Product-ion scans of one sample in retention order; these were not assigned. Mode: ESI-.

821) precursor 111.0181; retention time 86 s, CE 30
HIGH, 30-100%: [111.0181]
LOW, 0-5%: [78.9572 / 68.0486 / 68.0123 / 67.0282]

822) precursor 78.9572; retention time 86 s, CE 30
HIGH, 30-100%: [78.9572]
LOW, 0-5%: [63.9607]

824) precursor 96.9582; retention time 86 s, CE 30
HIGH, 30-100%: [78.9572]
MID, 5-30%: [96.9582]

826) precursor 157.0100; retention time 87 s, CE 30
HIGH, 30-100%: [89.0225]
MID, 5-30%: [96.9677]
LOW, 0-5%: [138.9125 / 125.8713 / 90.0257 / 78.9572]

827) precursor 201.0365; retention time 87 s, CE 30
HIGH, 30-100%: [89.0225]
MID, 5-30%: [166.8315 / 164.8344 / 110.9681]
LOW, 0-5%: [201.0367 / 90.0259 / 88.9862]

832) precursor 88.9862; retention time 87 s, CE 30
HIGH, 30-100%: [87.0069 / 71.0121 / 60.9914]
MID, 5-30%: [88.9861]

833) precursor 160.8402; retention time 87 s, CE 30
HIGH, 30-100%: [160.8403]
LOW, 0-5%: [143.8631 / 131.0331 / 85.0277 / 73.0276 / 59.0121]

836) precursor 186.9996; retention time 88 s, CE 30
HIGH, 30-100%: [159.8770 / 141.8663 / 125.0953 / 96.9678 / 78.9572]
MID, 5-30%: [151.0441 / 150.0403 / 145.0600 / 143.9610 / 142.9623 / 127.0497 / 126.0988 / 125.8716 / 125.0706 / 123.9449 / 115.0189 / 99.9238 / 97.0641 / 89.0226 / 87.9234 / 75.0070 / 61.9866 / 59.0120]
LOW, 0-5%: [169.0858 / 123.0803 / 116.9270 / 115.9189 / 103.9186 / 88.9863 / 69.1033 / 58.0281]

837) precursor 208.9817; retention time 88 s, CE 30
HIGH, 30-100%: [96.9677 / 89.0225]
MID, 5-30%: [208.9820 / 150.0403 / 118.8979 / 78.9572 / 74.0230]
LOW, 0-5%: [190.9713 / 180.9568 / 165.8420 / 164.8349 / 159.8585 / 127.8684 / 88.9860]

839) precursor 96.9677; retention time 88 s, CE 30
HIGH, 30-100%: [78.9572]
MID, 5-30%: [96.9678]

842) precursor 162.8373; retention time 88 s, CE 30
HIGH, 30-100%: [162.8374]
LOW, 0-5%: [89.0227]

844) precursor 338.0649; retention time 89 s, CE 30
HIGH, 30-100%: [241.0105 / 96.9677 / 78.9572]
MID, 5-30%: [338.0661 / 320.9769 / 272.0875 / 223.0004 / 176.9342 / 158.9236 / 138.9783 / 128.0335]
LOW, 0-5%: [256.0933 / 204.9893 / 181.0602 / 168.9891 / 150.9781 / 145.0600 / 143.0442 / 74.0228]

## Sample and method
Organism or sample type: Homo sapiens
Preparation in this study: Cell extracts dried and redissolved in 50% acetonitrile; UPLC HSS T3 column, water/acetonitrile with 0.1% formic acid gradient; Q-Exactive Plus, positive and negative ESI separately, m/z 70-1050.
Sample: method: negative mode, HSS T3 reversed phase; treatment: nicotinamide 10 mM for 6 h, then pyruvate deprivation; material: colorectal cancer cells; strain: RKO; time: 72 h pyruvate deprivation; genotype: SIRT3 knockdown (shSIRT3)
Title: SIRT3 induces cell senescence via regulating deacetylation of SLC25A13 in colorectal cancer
